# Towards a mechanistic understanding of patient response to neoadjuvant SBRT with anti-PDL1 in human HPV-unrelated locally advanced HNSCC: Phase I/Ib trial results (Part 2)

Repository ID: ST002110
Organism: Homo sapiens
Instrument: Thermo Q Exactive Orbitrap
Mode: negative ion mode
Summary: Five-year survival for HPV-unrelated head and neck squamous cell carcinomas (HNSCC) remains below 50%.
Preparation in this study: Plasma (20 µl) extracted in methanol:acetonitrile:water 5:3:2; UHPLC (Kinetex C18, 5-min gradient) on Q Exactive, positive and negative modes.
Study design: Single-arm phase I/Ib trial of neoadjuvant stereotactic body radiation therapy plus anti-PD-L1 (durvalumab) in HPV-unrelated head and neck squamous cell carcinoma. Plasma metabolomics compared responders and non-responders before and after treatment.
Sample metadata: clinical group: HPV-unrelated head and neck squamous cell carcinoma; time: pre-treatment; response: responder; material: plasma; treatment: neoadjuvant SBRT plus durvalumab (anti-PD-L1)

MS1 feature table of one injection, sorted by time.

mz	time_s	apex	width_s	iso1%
178.942	65	4.3e4	17	-
224.938	65	3.2e4	38	-
208.960	65	3.0e4	17	-
318.929	65	2.7e4	16	-
218.982	65	2.6e4	41	-
228.964	65	2.6e4	11	-
204.944	65	2.2e4	17	-
150.947	65	1.8e4	13	-
131.035	65	1.8e4	32	-
148.948	65	1.8e4	16	-
290.935	65	1.8e4	12	-
260.941	65	1.7e4	9	-
240.981	65	1.7e4	13	-
248.924	65	1.7e4	13	-
226.965	65	1.6e4	10	-
145.051	65	1.6e4	7	-
186.953	65	1.5e4	13	-
108.936	65	1.5e4	12	-
302.952	65	1.5e4	11	-
170.960	65	1.5e4	16	-
129.018	65	1.4e4	13	-
206.979	65	1.4e4	20	-
184.976	65	1.2e4	19	-
212.932	65	1.2e4	19	-
178.932	65	1.0e4	14	-
120.953	65	9.8e3	10	-
262.939	65	9.7e3	7	-
232.946	65	9.4e3	4	-
252.925	65	9.3e3	3	-
182.056	65	9.3e3	17	-
230.982	65	9.3e3	17	-
220.929	65	8.7e3	5	-
190.967	65	7.7e3	3	-
280.976	65	7.6e3	2	-
152.944	65	6.3e3	2	-
288.936	66	1.5e4	16	-
226.927	66	1.5e4	23	-
106.927	66	1.1e4	39	-
232.998	66	1.0e4	34	-
150.937	66	9.9e3	5	-
268.959	66	8.7e3	3	-
167.045	66	7.9e3	6	-
240.910	66	7.5e3	14	-
161.947	67	1.1e4	26	-
232.975	67	9.4e3	23	-
141.066	67	9.2e3	6	-
108.055	67	9.0e3	5	-
184.937	67	8.8e3	4	-
142.995	67	7.1e3	5	-
189.966	67	8.7e3	16	-
124.998	67	7.5e3	19	-
94.040	67	7.5e3	6	-
176.970	67	5.8e3	2	-
293.942	68	2.9e4	25	-
332.945	68	1.5e4	14	-
251.092	68	7.7e3	3	-
137.054	68	6.9e3	7	-
66.016	68	6.7e3	3	-
257.079	68	7.9e4	7	15
162.967	68	3.5e4	8	-
190.099	68	3.3e4	7	-
276.919	68	3.1e4	15	-
281.103	68	3.0e4	6	-
319.050	68	1.9e4	7	-
200.880	68	1.3e4	40	-
154.946	68	8.6e3	31	-
154.025	68	7.5e3	4	-
154.927	68	7.1e3	7	-
91.029	69	2.0e5	8	-
235.097	69	1.4e5	7	14
84.008	69	9.2e4	53	-
138.030	69	3.2e4	47	-
162.933	69	1.2e4	31	-
259.007	69	1.2e4	10	-
236.971	69	1.1e4	24	-
222.955	69	7.3e3	9	-
284.990	69	6.7e3	3	-
358.923	69	6.6e3	5	-
196.943	70	1.2e4	19	-
162.030	70	7.1e3	37	-
172.976	70	7.7e3	11	-
156.920	71	9.8e3	31	-
96.027	71	7.6e3	10	-
238.834	71	6.1e3	8	-
118.013	71	6.1e3	3	-
180.939	71	1.4e4	16	-
187.061	71	7.8e3	17	-
140.001	71	6.1e3	3	-
132.029	72	1.6e4	33	-
218.959	72	1.4e4	20	-
112.050	72	8.4e3	18	-
154.897	72	8.0e3	15	-
111.019	72	8.4e4	53	-
108.019	72	8.1e4	53	-
93.008	72	6.0e4	52	-
162.967	72	2.9e4	17	-
115.014	72	2.8e4	51	-
232.059	72	2.4e4	17	-
109.003	72	2.2e4	53	-
192.928	72	1.2e4	5	-
139.014	72	1.1e4	35	-
264.943	72	9.6e3	12	-
116.070	72	6.9e3	7	-
96.976	72	6.6e3	10	-
149.060	72	6.5e3	17	-
156.040	72	1.1e4	39	-
123.030	72	1.0e4	24	-
171.955	72	8.6e3	33	-
180.040	72	8.2e3	20	-
176.951	72	6.6e3	5	-
154.025	73	7.7e3	30	-
97.003	74	4.4e4	50	-
120.019	74	3.7e4	53	-
136.014	74	1.6e4	48	-
121.998	74	1.2e4	25	-
259.013	74	7.3e3	4	-
266.834	74	6.3e3	8	-
96.019	74	2.1e4	48	-
348.001	74	1.2e4	49	-
197.042	74	1.0e4	8	-
94.040	74	7.3e3	9	-
91.029	75	1.9e5	8	-
96.008	75	7.8e4	54	-
72.992	75	7.6e4	55	-
88.003	75	4.9e4	48	-
192.927	75	1.4e4	11	-
89.034	75	7.4e3	3	-
115.002	75	7.4e3	10	-
89.924	75	6.8e3	4	-
99.027	75	1.6e4	15	-
204.966	75	1.3e4	17	-
180.066	75	1.1e4	14	-
205.072	75	8.3e3	7	-
204.063	75	6.8e3	9	-
154.927	75	6.8e3	3	-
147.044	77	2.0e4	17	-
227.916	77	1.7e4	44	-
255.822	77	6.9e3	4	-
138.889	77	6.4e3	3	-
90.008	78	6.7e4	40	-
124.014	78	4.7e4	49	-
99.990	78	3.9e4	6	-
80.000	78	3.6e4	8	-
165.041	78	1.1e4	15	-
147.920	78	7.6e3	7	-
201.076	78	7.0e3	8	-
266.834	78	5.6e3	3	-
83.995	78	5.5e3	4	-
180.965	79	6.3e3	3	-
199.097	79	5.9e3	4	-
83.049	81	1.2e5	10	7
145.049	81	4.3e4	16	-
81.033	81	1.5e4	3	-
225.074	81	1.0e4	18	-
194.056	81	9.7e3	5	-
294.030	81	9.6e3	16	-
259.050	81	5.6e3	3	-
347.066	81	5.6e3	3	-
171.040	81	5.4e3	2	-
271.080	81	6.1e4	16	12
167.031	81	2.1e4	10	-
185.081	81	2.0e4	11	-
333.050	81	1.6e4	9	-
287.045	81	1.5e4	20	-
107.995	81	9.8e3	6	-
261.051	81	9.6e3	17	-
285.095	81	7.2e3	8	-
118.013	82	7.6e3	29	-
187.987	82	5.3e3	6	-
178.050	83	1.5e4	11	-
190.050	83	7.8e3	7	-
91.029	83	2.1e5	6	-
74.023	83	2.1e5	45	-
142.899	83	8.9e4	48	-
76.986	83	5.9e4	30	-
88.987	83	4.0e4	35	-
118.925	83	3.1e4	41	-
141.029	83	3.0e4	48	-
117.018	83	2.6e4	34	-
150.888	83	2.1e4	7	-
117.029	83	1.8e4	17	-
128.045	83	1.2e4	43	-
85.998	83	1.1e4	24	-
129.018	83	1.1e4	8	-
114.029	83	1.1e4	48	-
191.945	83	9.1e3	3	-
191.056	83	8.2e3	22	-
144.044	83	7.8e3	11	-
116.070	83	7.6e3	9	-
176.951	83	7.4e3	13	-
208.939	83	7.2e3	25	-
205.072	83	7.0e3	21	-
96.976	83	6.7e3	7	-
207.077	83	6.5e3	5	-
232.921	83	6.1e3	12	-
207.105	83	5.8e3	18	-
192.958	83	5.7e3	5	-
174.889	84	4.2e4	41	-
176.046	84	7.2e3	12	-
115.002	84	7.1e3	7	-
112.050	84	8.3e3	4	-
299.802	85	2.7e4	44	-
118.898	85	1.3e4	13	-
129.018	85	1.1e4	6	-
289.937	85	1.1e4	41	-
172.976	85	8.4e3	9	-
175.951	85	8.4e3	39	-
111.044	85	7.9e3	17	-
172.885	85	7.6e3	16	-
123.038	85	7.1e3	11	-
210.958	85	7.1e3	8	-
190.967	85	6.4e3	5	-
144.029	85	6.1e3	3	-
259.007	85	5.5e3	2	-
91.029	85	1.8e5	5	-
136.890	85	1.8e5	38	-
135.893	85	6.0e4	36	-
183.926	85	5.8e4	42	-
206.861	85	5.5e4	25	-
116.034	85	5.1e4	43	-
140.985	85	4.4e4	38	-
103.002	85	3.0e4	17	-
197.807	85	2.5e4	18	-
132.899	85	2.5e4	19	-
195.810	85	2.2e4	15	-
220.887	85	2.1e4	44	-
137.891	85	2.0e4	38	-
192.927	85	1.3e4	7	-
153.029	85	1.3e4	52	-
199.804	85	1.2e4	8	-
216.853	85	1.0e4	37	-
255.822	85	8.8e3	17	-
142.965	85	7.8e3	16	-
125.054	85	6.6e3	19	-
97.028	85	6.6e3	16	-
153.867	85	6.0e3	4	-
150.001	85	5.8e3	6	-
154.050	85	5.7e3	5	-
89.034	86	9.0e3	24	-
159.030	86	8.9e3	16	-
107.925	86	6.6e3	7	-
107.995	86	9.6e3	13	-
201.112	87	4.6e4	10	12
131.035	88	1.1e4	3	-
144.029	88	6.6e3	15	-
123.030	89	7.6e3	17	-
119.034	89	6.4e3	8	-
117.020	89	5.9e3	4	-
109.014	89	5.8e3	3	-
192.927	89	1.2e4	8	-
131.983	89	7.3e3	23	-
144.040	89	6.0e3	7	-
260.902	89	5.8e3	4	-
184.976	89	5.4e3	4	-
172.957	90	2.3e4	40	-
131.035	90	1.2e4	3	-
232.921	90	5.5e3	7	-
176.970	90	5.0e3	4	-
105.959	90	4.8e3	4	-
125.059	90	6.8e3	8	-
156.998	90	5.8e3	3	-
190.967	90	5.4e3	3	-
129.018	91	8.6e3	3	-
91.029	92	1.8e5	4	-
243.909	92	1.2e4	21	-
257.819	92	9.0e3	17	-
163.839	92	8.4e3	17	-
210.958	92	8.2e3	5	-
137.054	92	8.1e3	29	-
146.996	92	7.7e3	13	-
187.061	92	7.2e3	13	-
159.040	92	6.7e3	6	-
167.045	92	6.4e3	5	-
96.027	92	6.4e3	12	-
66.016	92	6.2e3	8	-
148.964	92	5.3e3	9	-
162.967	92	3.1e4	8	-
186.953	92	6.8e3	11	-
115.002	94	6.5e3	10	-
129.018	94	6.2e3	2	-
240.910	94	6.2e3	9	-
238.953	94	7.7e3	12	-
91.029	95	1.8e5	4	-
119.060	95	6.6e3	10	-
204.991	95	6.1e3	5	-
120.953	95	5.8e3	13	-
116.042	95	5.6e3	3	-
118.028	95	5.4e3	5	-
204.919	95	5.1e3	9	-
98.011	95	8.0e3	13	-
165.836	95	6.9e3	12	-
131.035	96	1.1e4	6	-
172.976	96	7.2e3	8	-
187.987	96	5.9e3	12	-
191.107	97	4.9e4	8	12
102.018	97	4.9e4	52	-
235.097	97	1.8e4	7	-
156.920	97	8.4e3	6	-
434.724	97	6.7e3	13	-
123.038	97	5.6e3	4	-
186.953	97	5.6e3	4	-
125.023	97	4.7e3	5	-
309.823	98	1.7e4	51	-
91.930	98	1.5e4	24	-
199.170	98	1.3e4	52	-
131.045	98	1.0e4	23	-
257.079	98	1.0e4	8	-
115.989	98	8.6e3	17	-
115.002	98	6.0e3	3	-
128.009	98	5.6e3	6	-
162.967	98	2.9e4	8	-
144.040	98	7.5e3	5	-
107.925	98	6.3e3	7	-
83.012	98	5.3e3	6	-
147.019	98	5.2e3	3	-
159.040	98	5.0e3	3	-
314.927	99	6.5e3	9	-
131.035	99	1.1e4	3	-
119.945	99	8.1e3	5	-
106.013	99	7.6e3	29	-
264.836	99	7.2e3	7	-
130.058	99	6.4e3	13	-
206.897	99	6.3e3	3	-
216.966	99	5.4e3	4	-
91.029	100	1.9e5	3	-
256.959	100	4.8e4	8	-
163.951	100	2.4e4	31	-
104.952	100	2.1e4	8	-
218.949	100	1.0e4	7	-
240.981	100	9.2e3	15	-
268.868	100	8.4e3	4	-
226.927	100	6.9e3	3	-
260.902	100	5.5e3	4	-
154.050	100	5.2e3	12	-
242.943	100	8.4e4	8	-
100.003	100	6.6e4	55	-
102.955	100	6.5e4	8	-
101.034	100	4.2e4	54	-
178.948	100	3.6e4	15	-
90.018	100	3.3e4	34	-
146.922	100	2.4e4	26	-
128.958	100	2.4e4	8	-
190.928	100	1.6e4	40	-
130.965	100	1.1e4	10	-
142.995	100	9.7e3	10	-
194.923	100	8.1e3	37	-
184.915	100	7.4e3	5	-
241.217	100	7.2e3	31	-
144.110	100	7.1e3	11	-
130.050	100	7.0e3	16	-
142.974	100	6.9e3	6	-
108.027	100	6.1e3	4	-
194.056	100	6.1e3	15	-
203.022	100	6.0e3	11	-
116.042	100	5.6e3	4	-
220.995	100	5.4e3	7	-
159.030	100	4.9e3	2	-
157.011	101	1.7e4	7	-
142.019	101	6.7e3	5	-
248.960	101	6.7e3	5	-
82.016	101	6.6e3	4	-
261.914	101	5.6e3	4	-
171.040	101	5.3e3	3	-
310.931	101	1.6e4	5	-
131.035	101	1.2e4	2	-
256.236	101	1.2e4	24	-
171.019	101	9.2e3	31	-
189.966	101	7.7e3	19	-
222.955	101	7.6e3	6	-
296.952	101	7.4e3	8	-
377.005	101	6.8e3	12	-
232.921	101	6.7e3	5	-
159.981	101	6.5e3	5	-
190.975	102	1.3e4	10	-
100.022	102	1.3e4	17	-
191.945	102	1.0e4	10	-
266.834	102	6.9e3	21	-
154.897	102	8.3e3	21	-
166.923	103	4.2e4	11	-
304.914	103	3.0e4	10	-
193.926	103	2.8e4	17	-
232.914	103	8.5e3	8	-
115.919	103	1.1e5	16	-
149.936	103	3.6e4	42	-
176.959	103	2.2e4	24	-
180.972	103	1.8e4	7	-
246.886	103	1.7e4	11	-
263.104	104	1.1e5	2	-
131.070	104	8.0e4	2	-
164.071	104	6.0e4	2	-
110.023	104	4.0e4	18	-
117.927	104	2.1e5	21	-
136.050	104	1.9e5	3	-
95.024	104	1.8e5	19	-
141.016	104	1.8e5	10	-
129.054	104	1.8e5	4	-
137.023	104	1.8e5	1	-
100.932	104	1.6e5	1	-
122.035	104	1.5e5	26	-
134.035	104	1.5e5	3	-
